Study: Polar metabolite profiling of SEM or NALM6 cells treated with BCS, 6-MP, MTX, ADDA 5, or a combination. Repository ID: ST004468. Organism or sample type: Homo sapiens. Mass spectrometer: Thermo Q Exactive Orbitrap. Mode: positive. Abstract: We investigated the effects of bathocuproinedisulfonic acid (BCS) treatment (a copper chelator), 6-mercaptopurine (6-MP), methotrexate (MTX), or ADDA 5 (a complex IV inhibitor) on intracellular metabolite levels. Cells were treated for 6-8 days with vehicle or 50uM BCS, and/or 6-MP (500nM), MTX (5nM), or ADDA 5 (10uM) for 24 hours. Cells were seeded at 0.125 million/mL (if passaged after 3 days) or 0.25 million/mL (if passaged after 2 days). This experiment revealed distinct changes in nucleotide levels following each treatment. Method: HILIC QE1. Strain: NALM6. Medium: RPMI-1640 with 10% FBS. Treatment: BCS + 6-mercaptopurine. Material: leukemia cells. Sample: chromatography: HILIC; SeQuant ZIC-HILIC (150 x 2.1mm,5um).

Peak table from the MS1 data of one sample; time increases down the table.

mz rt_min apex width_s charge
377.082 10.65 1.8e5 20 -
124.093 10.65 1.7e5 10 -
172.108 10.65 1.0e5 34 -
124.095 10.65 9.5e4 20 -
151.096 10.65 4.9e4 38 -
437.091 10.65 4.8e4 49 -
376.098 10.65 4.7e4 15 -
452.246 10.65 4.6e4 77 -
155.081 10.68 6.0e5 44 1
225.071 10.68 3.7e5 29 -
260.040 10.68 1.7e5 13 -
366.066 10.68 1.3e5 44 -
302.098 10.68 1.1e5 24 -
124.124 10.68 1.0e5 16 -
275.050 10.68 8.5e4 11 -
124.050 10.68 8.5e4 18 -
453.027 10.68 7.0e4 10 -
434.092 10.68 6.8e4 46 -
416.082 10.68 6.5e4 31 -
268.066 10.68 6.5e4 28 -
474.085 10.68 5.6e4 23 -
137.082 10.68 5.2e4 23 -
405.075 10.68 4.8e4 15 -
430.109 10.68 4.2e4 11 -
369.054 10.68 4.1e4 11 -
365.082 10.71 7.9e5 55 1
216.050 10.71 3.0e5 13 -
344.108 10.71 2.4e5 18 -
386.080 10.71 2.3e5 21 -
174.997 10.71 2.1e5 26 -
383.093 10.71 1.5e5 42 -
211.019 10.71 1.2e5 26 -
314.107 10.71 1.2e5 23 -
443.094 10.71 1.0e5 18 -
255.008 10.71 9.2e4 26 -
444.078 10.71 7.9e4 10 -
336.092 10.71 7.3e4 33 -
475.083 10.71 5.8e4 41 -
354.103 10.71 5.4e4 13 -
165.029 10.71 5.4e4 41 -
136.087 10.71 4.6e4 43 -
96.044 10.71 4.5e4 34 -
272.087 10.71 4.5e4 8 -
457.072 10.71 3.6e4 10 -
469.129 10.74 7.2e4 51 -
274.139 10.76 1.2e5 11 -
477.002 10.76 9.0e4 11 -
445.039 10.76 4.4e4 8 -
139.988 10.79 4.1e5 11 -
169.977 10.79 1.9e5 18 -
181.014 10.79 1.6e5 15 -
231.061 10.79 1.5e5 29 -
446.093 10.79 1.4e5 16 -
141.983 10.79 1.4e5 11 -
200.012 10.79 1.0e5 18 -
197.001 10.79 7.9e4 16 -
349.017 10.79 7.9e4 16 -
206.077 10.79 7.9e4 26 -
183.009 10.79 7.0e4 11 -
209.055 10.79 6.1e4 16 -
156.990 10.82 9.4e5 18 -
154.990 10.82 8.2e5 20 1
158.986 10.82 4.4e5 16 -
228.975 10.82 4.0e5 18 -
270.001 10.82 3.4e5 18 -
118.079 10.82 3.2e5 46 -
537.038 10.82 3.0e5 25 1
244.045 10.82 2.8e5 13 -
240.050 10.82 2.7e5 11 -
198.017 10.82 2.5e5 18 -
196.016 10.82 2.2e5 20 -
115.964 10.82 1.8e5 16 -
147.028 10.82 1.7e5 41 -
230.970 10.82 1.6e5 20 -
113.963 10.82 1.3e5 20 -
229.973 10.82 9.7e4 15 -
110.071 10.82 8.7e4 96 -
238.038 10.82 8.5e4 15 -
255.977 10.82 7.4e4 11 -
171.040 10.82 7.1e4 51 -
311.002 10.82 6.4e4 13 -
117.959 10.82 6.0e4 15 -
261.071 10.82 6.0e4 11 -
160.097 10.82 5.7e4 59 -
164.084 10.82 5.3e4 10 -
301.991 10.82 5.1e4 10 -
182.045 10.82 5.0e4 34 -
307.991 10.82 4.9e4 8 -
160.983 10.82 4.8e4 13 -
128.070 10.82 4.7e4 49 -
140.070 10.82 4.6e4 33 -
365.025 10.82 4.2e4 31 -
188.055 10.82 4.1e4 21 -
144.029 10.82 4.0e4 18 -
443.051 10.82 3.7e4 10 -
226.974 10.84 2.6e5 18 -
199.015 10.84 2.5e5 15 -
271.997 10.84 1.3e5 20 -
290.268 10.84 6.0e4 56 -
617.822 10.84 5.8e4 13 -
480.098 10.84 5.5e4 59 -
166.064 10.84 5.4e4 23 -
82.014 10.84 4.0e4 11 -
309.227 10.84 3.9e4 85 -
307.077 10.87 7.8e5 18 1
164.067 10.87 4.1e5 23 -
123.040 10.87 3.1e5 20 -
195.025 10.87 2.1e5 18 -
598.000 10.87 1.9e5 21 1
338.071 10.87 1.9e5 25 -
157.988 10.87 1.8e5 18 -
236.051 10.87 7.8e4 15 -
141.051 10.87 7.8e4 16 -
193.008 10.87 7.3e4 26 -
268.001 10.87 5.5e4 11 -
150.026 10.87 5.3e4 43 -
192.076 10.87 5.0e4 46 -
162.039 10.87 4.8e4 34 -
125.037 10.87 4.7e4 13 -
264.082 10.87 4.7e4 10 -
268.129 10.87 4.1e4 70 -
213.035 10.90 8.4e4 16 -
182.077 10.90 6.3e4 21 -
269.037 10.90 5.0e4 28 -
164.082 10.90 4.3e4 33 -
214.180 10.90 4.1e4 51 -
152.995 10.90 3.8e4 15 -
227.102 10.90 3.6e4 10 -
234.097 10.90 3.3e4 20 -
206.066 10.93 3.4e4 18 -
333.056 10.95 6.6e4 23 -
380.092 10.95 5.4e4 33 -
266.134 10.95 5.4e4 57 -
260.185 10.95 3.3e4 21 -
154.097 10.98 2.6e5 67 -
265.066 10.98 1.2e5 23 -
706.081 10.98 8.5e4 10 -
410.373 10.98 8.2e4 126 -
503.230 10.98 6.3e4 61 -
252.029 10.98 5.1e4 21 -
445.177 10.98 4.2e4 52 -
239.012 10.98 4.1e4 13 -
166.108 10.98 4.0e4 28 -
152.082 10.98 3.9e4 13 -
212.164 10.98 3.3e4 20 -
590.089 11.01 9.2e4 16 -
211.002 11.01 7.1e4 26 -
618.198 11.01 5.8e4 13 -
141.029 11.01 4.7e4 41 -
445.382 11.04 4.1e4 41 -
227.066 11.04 3.9e4 8 -
95.060 11.06 3.7e5 54 -
199.107 11.06 1.4e5 97 -
96.044 11.06 3.9e4 23 -
178.071 11.06 3.8e4 43 -
147.080 11.06 3.3e4 13 -
118.065 11.06 2.9e4 26 -
617.947 11.09 8.2e4 21 -
134.966 11.09 6.0e4 23 -
277.102 11.09 4.4e4 23 -
313.143 11.09 2.8e4 8 -
454.096 11.12 1.3e5 15 -
229.199 11.12 5.4e4 95 -
415.008 11.12 4.1e4 77 -
367.005 11.12 3.8e4 36 -
112.095 11.12 3.3e4 57 -
302.246 11.12 3.2e4 26 -
203.150 11.14 1.0e5 25 -
194.084 11.14 3.6e4 49 -
136.075 11.14 2.7e4 26 -
263.087 11.17 1.9e5 15 -
337.076 11.17 6.1e4 85 -
495.109 11.17 4.2e4 36 -
321.092 11.17 4.2e4 23 -
115.039 11.17 4.0e4 28 -
176.103 11.20 3.1e5 95 -
332.974 11.20 2.3e5 16 -
124.082 11.20 1.5e5 23 -
245.077 11.20 1.2e5 15 -
267.118 11.20 1.2e5 26 -
249.071 11.20 9.7e4 13 -
202.118 11.20 7.9e4 28 -
205.086 11.20 6.6e4 48 -
337.135 11.20 6.6e4 13 -
621.318 11.20 6.5e4 46 -
602.019 11.20 5.4e4 33 -
142.938 11.20 5.2e4 13 -
467.114 11.20 5.0e4 59 -
239.012 11.20 4.7e4 39 -
366.085 11.20 4.4e4 15 -
364.050 11.20 4.0e4 10 -
680.479 11.20 3.9e4 57 -
442.073 11.20 3.9e4 13 -
227.102 11.20 3.5e4 56 -
421.334 11.20 3.2e4 13 -
156.948 11.20 3.1e4 10 -
144.065 11.23 2.9e5 44 -
386.080 11.23 2.0e5 18 -
126.055 11.23 2.0e5 46 -
124.083 11.23 1.6e5 15 -
